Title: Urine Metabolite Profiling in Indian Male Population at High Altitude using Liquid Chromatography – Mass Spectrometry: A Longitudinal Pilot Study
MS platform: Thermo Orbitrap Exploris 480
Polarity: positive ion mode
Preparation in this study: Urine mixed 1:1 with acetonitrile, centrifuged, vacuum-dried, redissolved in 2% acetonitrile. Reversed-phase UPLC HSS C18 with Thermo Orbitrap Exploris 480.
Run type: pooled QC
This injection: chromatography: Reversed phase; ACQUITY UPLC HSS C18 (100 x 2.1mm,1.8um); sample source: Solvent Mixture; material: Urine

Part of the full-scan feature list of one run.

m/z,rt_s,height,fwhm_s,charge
261.091,93,2.0e6,12,-
227.139,94,8.7e6,7,1
297.058,94,5.2e6,9,-
246.098,94,3.3e6,6,-
452.177,94,3.0e6,9,-
245.114,95,3.9e6,8,1
267.134,95,3.5e6,6,-
448.157,95,3.4e6,6,-
233.114,96,1.3e7,13,-
393.133,96,6.4e6,6,1
365.138,96,3.3e6,5,-
235.075,96,3.0e6,9,-
654.164,96,2.3e6,7,1
386.114,97,1.2e7,7,1
415.118,97,1.1e7,5,1
154.086,97,1.1e7,5,1
195.077,97,1.1e7,6,1
226.155,97,7.7e6,6,1
212.103,97,7.5e6,7,1
137.060,97,7.2e6,6,1
217.017,97,7.1e6,6,-
495.075,97,5.2e6,5,1
294.155,97,4.5e6,11,-
203.103,97,3.2e6,7,-
229.149,97,2.9e6,7,-
121.065,97,2.6e6,7,-
387.124,97,2.3e6,4,1
619.149,97,2.0e6,4,-
218.049,98,8.5e6,6,-
216.033,98,7.6e6,10,1
179.038,98,5.6e6,9,-
284.020,98,5.2e6,9,1
784.100,98,5.0e6,8,1
479.080,98,4.5e6,6,-
647.144,98,3.9e6,6,1
676.148,98,3.5e6,6,1
186.076,98,3.4e6,21,-
1034.163,98,2.5e6,5,1
756.105,98,2.5e6,6,1
270.098,98,2.2e6,6,-
201.022,98,2.0e6,6,-
151.062,99,2.0e7,5,1
250.075,99,4.2e6,9,-
1062.158,99,3.3e6,7,1
322.071,99,3.0e6,11,1
704.143,99,2.4e6,7,1
128.071,100,1.5e7,4,-
160.097,100,1.4e7,6,1
266.070,100,9.7e6,15,1
156.113,100,9.1e6,6,1
230.114,100,5.0e6,8,-
332.092,100,4.7e6,6,-
175.121,100,4.0e6,6,-
200.103,100,2.3e6,5,-
249.054,100,2.0e6,14,-
137.046,101,3.0e6,4,-
327.156,101,2.4e6,5,-
168.063,102,9.6e6,6,-
283.141,102,5.2e6,7,1
502.156,102,5.0e6,7,1
166.098,102,4.8e6,6,-
168.088,102,4.2e6,6,-
242.114,102,4.0e6,11,-
316.114,102,2.1e6,11,-
347.157,103,2.0e7,12,1
145.050,103,1.8e7,11,1
170.093,103,1.1e7,10,-
210.076,103,7.4e6,6,1
112.076,103,5.7e6,4,-
582.113,103,5.7e6,7,1
343.064,103,5.2e6,14,1
137.046,103,4.7e6,8,-
157.097,103,4.0e6,5,-
188.092,103,3.3e6,13,-
321.082,104,1.8e7,25,1
375.224,104,3.7e6,8,1
170.081,104,3.5e6,11,-
152.057,104,3.1e6,6,-
149.027,104,3.1e6,13,-
284.099,104,2.6e6,5,-
140.082,104,2.1e6,5,-
384.189,104,2.0e6,7,-
484.149,105,3.7e6,7,1
398.193,105,3.1e6,7,-
152.082,105,2.2e6,7,-
119.016,106,1.3e7,8,-
154.069,106,9.5e6,3,-
270.156,106,6.8e6,6,1
129.102,106,4.7e6,9,-
101.006,106,2.0e6,7,-
121.072,107,1.3e7,8,-
433.230,107,1.0e7,7,1
330.178,107,7.1e6,8,1
255.075,107,6.7e6,8,1
136.039,107,5.4e6,6,-
546.172,107,4.4e6,4,1
184.097,107,3.9e6,7,-
175.108,108,1.9e7,8,1
157.097,108,1.5e7,8,1
254.089,108,6.7e6,5,-
171.113,108,5.4e6,9,-
455.212,108,4.8e6,6,1
269.088,108,2.2e6,6,-
265.086,109,5.0e6,13,-
157.061,109,4.4e6,10,-
115.087,109,4.4e6,9,-
110.060,109,3.0e6,7,-
463.124,109,2.6e6,6,-
218.116,109,2.2e6,7,-
139.087,109,2.2e6,8,-
262.177,109,2.1e6,7,-
212.103,110,1.5e7,7,1
127.039,110,1.4e7,7,1
237.087,110,6.9e6,7,1
171.088,110,5.9e6,6,-
154.063,110,4.2e6,6,-
199.083,110,3.9e6,6,-
383.131,110,2.7e6,7,-
126.055,110,2.6e6,7,-
175.087,111,1.8e7,4,1
162.022,111,1.7e7,5,1
437.204,111,1.3e7,6,1
152.071,111,4.2e6,61,1
159.092,111,4.0e6,6,-
326.088,111,2.8e6,11,-
164.038,111,2.2e6,10,-
166.050,112,1.8e7,3,1
273.109,112,1.1e7,10,1
264.090,112,6.3e6,10,1
157.076,112,5.0e6,6,-
301.140,112,5.0e6,6,1
224.128,112,4.4e6,5,-
230.114,112,4.3e6,10,-
178.054,112,3.5e6,8,-
112.039,112,3.4e6,8,-
306.109,112,2.8e6,8,-
541.167,112,2.4e6,6,-
258.020,112,2.3e6,8,-
473.225,112,2.3e6,6,-
440.149,112,1.1e7,6,1
242.046,112,8.2e6,8,1
158.060,112,7.2e6,6,-
493.194,112,5.9e6,6,1
138.092,112,4.2e6,5,-
155.082,112,3.8e6,7,-
148.040,112,3.6e6,7,-
300.108,112,3.1e6,11,-
295.090,112,2.3e6,9,-
204.066,112,2.2e6,6,-
127.050,112,2.0e6,13,-
520.143,113,1.4e7,7,1
255.098,113,7.3e6,9,1
160.133,113,5.3e6,7,-
295.123,113,4.9e6,7,-
259.075,113,4.0e6,6,-
348.129,113,3.0e6,6,-
121.065,113,2.7e6,7,-
477.199,113,2.2e6,4,-
338.013,113,2.1e6,10,-
211.108,114,6.3e6,57,-
322.039,114,4.1e6,8,-
229.146,114,3.3e6,5,-
169.061,114,3.2e6,10,-
375.115,115,1.6e7,8,1
521.130,115,4.1e6,5,1
162.059,115,2.9e6,8,-
111.092,115,2.3e6,5,-
180.088,116,1.0e7,6,1
205.053,116,8.1e6,11,1
145.032,116,2.3e6,7,-
140.071,117,2.6e6,9,-
230.152,118,8.4e6,11,1
355.063,118,2.1e6,11,-
348.141,118,2.0e6,14,-
215.103,119,1.7e7,8,1
229.162,119,9.1e6,9,-
315.178,119,6.8e6,11,-
453.202,119,4.4e6,7,1
176.092,119,4.4e6,7,-
226.372,119,2.1e6,17,-
173.092,120,5.2e6,8,-
254.111,120,4.2e6,8,-
218.103,120,4.2e6,7,-
166.072,120,4.0e6,3,-
240.085,120,2.5e6,7,-
285.181,120,2.3e6,10,1
127.087,120,2.1e6,7,-
346.055,121,4.6e6,6,-
183.113,121,3.3e6,6,-
122.027,121,2.0e6,25,-
269.150,122,1.1e7,7,1
187.108,122,9.8e6,7,1
170.081,122,5.8e6,5,-
271.202,122,3.4e6,9,1
298.115,122,3.0e6,6,-
161.092,122,2.2e6,6,-
166.073,123,1.0e7,5,1
233.114,123,7.9e6,13,-
100.076,123,4.4e6,9,-
190.144,123,2.2e6,8,-
165.066,124,1.7e7,6,1
139.050,124,6.7e6,4,-
575.195,125,4.0e6,7,1
322.107,125,3.7e6,12,1
188.128,125,3.3e6,10,-
504.194,125,2.2e6,15,1
139.050,126,1.5e7,5,1
316.097,126,1.1e7,7,1
130.086,126,5.4e6,7,-
293.075,126,3.8e6,6,-
206.103,126,3.7e6,8,-
218.048,126,3.4e6,6,1
181.050,126,2.9e6,12,-
180.069,126,2.6e6,6,-
167.056,127,4.4e6,3,-
112.076,127,2.4e6,13,-
265.086,128,4.4e6,11,-
112.039,128,3.9e6,3,-
248.059,128,3.8e6,6,-
394.135,128,2.4e6,7,1
337.147,128,2.3e6,7,-
282.145,128,2.2e6,6,-
144.066,129,1.0e7,24,1
152.071,129,8.1e6,9,-
160.076,129,6.9e6,8,1
204.087,129,3.7e6,9,-
177.102,129,2.8e6,7,-
396.159,129,2.1e6,5,-
509.192,129,2.1e6,6,-
152.032,130,9.4e6,5,1
315.165,130,5.5e6,7,1
105.034,130,3.9e6,50,-
180.102,130,2.7e6,8,-
131.053,131,1.8e7,7,1
183.051,131,1.3e7,6,1
112.039,131,1.2e7,5,1
178.053,131,7.4e6,7,-
202.071,131,6.4e6,9,1
258.020,131,6.1e6,8,1
461.103,131,5.6e6,7,1
160.043,131,5.0e6,7,-
184.043,131,3.6e6,7,-
217.155,131,3.1e6,10,-
265.122,131,2.7e6,7,-
333.123,131,2.7e6,9,-
129.055,132,7.3e6,4,-
194.104,132,7.0e6,5,-
202.054,132,3.8e6,7,-
241.119,132,3.6e6,6,-
477.068,132,2.8e6,7,1
240.135,132,2.5e6,6,-
142.032,132,2.1e6,8,-
387.159,132,2.1e6,8,-
174.149,133,1.9e7,8,-
307.123,133,1.2e7,7,1
151.076,133,4.8e6,6,-
150.092,133,4.6e6,6,1
334.114,133,4.6e6,8,1
376.093,133,4.4e6,6,1
157.097,133,3.8e6,7,-
510.147,133,3.6e6,5,1
239.100,133,3.1e6,6,-
158.081,133,2.8e6,10,-
431.149,133,2.6e6,6,1
168.102,133,2.3e6,8,-
146.081,134,1.3e7,17,-
112.039,134,1.1e7,4,1
199.108,134,7.9e6,8,1
166.086,134,2.1e6,8,-
175.108,134,2.1e6,6,-
286.129,135,1.5e7,7,1
212.092,135,8.1e6,8,-
195.065,135,2.4e6,7,1
539.188,136,1.5e7,6,1
110.060,136,1.3e7,5,1
129.055,136,1.1e7,6,1
149.023,136,2.6e6,67,-
223.105,136,2.0e6,7,-
677.181,137,8.6e6,11,-
351.088,137,5.7e6,13,-
226.372,137,2.6e6,12,-
123.092,137,2.1e6,7,-
241.093,138,1.9e7,3,-
366.059,138,1.2e7,14,1
510.209,138,7.9e6,6,1
672.225,138,7.0e6,10,1
124.076,138,3.4e6,8,-
389.155,138,3.4e6,12,-
108.044,138,3.0e6,11,-
201.124,138,2.5e6,6,-
431.167,138,2.1e6,9,-
110.060,139,1.7e7,8,1
271.202,139,4.4e6,8,1
479.167,139,3.0e6,7,1
193.097,140,6.5e6,11,-
388.148,140,6.5e6,11,-
152.074,140,3.6e6,9,-
373.161,141,1.0e7,10,1
224.067,141,4.8e6,6,-
520.193,141,2.4e6,7,1
391.144,141,2.2e6,11,-
313.176,142,8.2e6,9,1
128.046,142,5.1e6,43,-
252.090,142,3.8e6,10,-
678.184,142,3.3e6,11,-
276.144,142,2.0e6,10,-
254.150,143,8.5e6,8,1
320.171,143,2.6e6,10,1
299.160,143,2.2e6,10,-
572.246,144,6.9e6,8,1
105.034,145,4.1e6,17,-
229.119,145,2.2e6,8,-
302.208,145,3.6e6,11,1
293.113,145,3.4e6,6,-
105.037,145,2.7e6,8,-
454.183,146,4.1e6,10,1
334.161,146,2.3e6,10,-
104.071,147,3.7e6,27,-
204.066,147,2.3e6,10,-
581.257,147,2.2e6,6,1
221.092,147,2.1e6,11,-
195.113,147,2.1e6,9,-
245.096,148,7.5e6,8,1
198.160,148,5.4e6,7,1
612.179,148,3.9e6,8,1
159.077,148,2.8e6,13,-
141.055,148,2.2e6,7,-
260.150,148,2.1e6,10,-
238.108,148,2.1e6,8,-
410.168,149,4.2e6,11,-
285.083,150,1.3e7,7,1
267.171,151,8.0e6,8,1
172.097,151,5.3e6,7,1
190.108,151,4.7e6,10,1
177.102,151,2.8e6,8,-
105.034,152,4.3e6,8,-
314.171,152,2.9e6,7,1
215.139,152,2.1e6,30,-
266.070,153,3.2e6,9,1
283.140,154,1.4e7,10,1
171.088,154,5.7e6,4,1
301.140,154,3.6e6,8,1
146.060,154,2.7e6,7,-
244.062,155,7.4e6,8,1
230.103,155,2.7e6,15,-
180.069,155,2.5e6,6,-
112.039,155,2.2e6,8,-
320.092,155,2.0e6,10,1
199.083,156,6.3e6,7,1
171.088,157,9.9e6,5,1
190.144,157,2.5e6,8,-
181.064,157,2.1e6,7,-
303.071,158,4.5e6,9,1
311.128,158,2.1e6,7,-
209.092,159,2.0e7,7,1
199.108,159,1.2e7,10,1
192.066,159,1.0e7,9,1
154.050,159,5.4e6,10,1
118.086,159,4.9e6,55,1
285.145,159,4.2e6,7,1
330.082,159,2.2e6,9,1
173.129,160,5.0e6,3,-
282.120,160,4.6e6,7,1
297.109,161,1.7e7,14,-
181.097,161,2.0e6,12,-
121.072,162,7.8e6,20,-
320.097,162,2.8e6,8,-
595.223,163,4.1e6,5,1
261.091,163,2.6e6,7,-
170.093,163,2.5e6,5,-
411.174,163,2.1e6,8,-
198.088,164,5.3e6,9,1
318.155,164,2.3e6,15,1
173.129,165,1.6e7,8,1
249.091,165,4.3e6,10,-
285.083,165,2.4e6,7,-
301.176,165,2.4e6,10,1
272.113,165,2.0e6,9,-
277.086,166,3.8e6,9,1
220.064,167,6.2e6,9,1
170.093,167,2.8e6,71,-
265.049,167,2.5e6,8,-
204.087,167,2.4e6,12,-
221.059,167,2.2e6,8,1
248.023,168,1.8e7,7,1
168.066,168,1.5e7,8,1
465.137,168,1.5e7,7,1
413.102,168,8.9e6,6,1
578.181,168,8.5e6,5,1
300.057,168,7.2e6,8,1
262.092,168,3.6e6,12,1
149.060,169,4.9e6,9,1
103.054,169,3.6e6,11,1
127.050,169,2.2e6,9,-
292.103,170,3.6e6,10,-
131.049,170,3.0e6,11,-
166.089,171,6.0e6,4,1
166.092,171,2.8e6,4,1
166.081,171,2.2e6,11,-
558.240,172,3.3e6,8,1
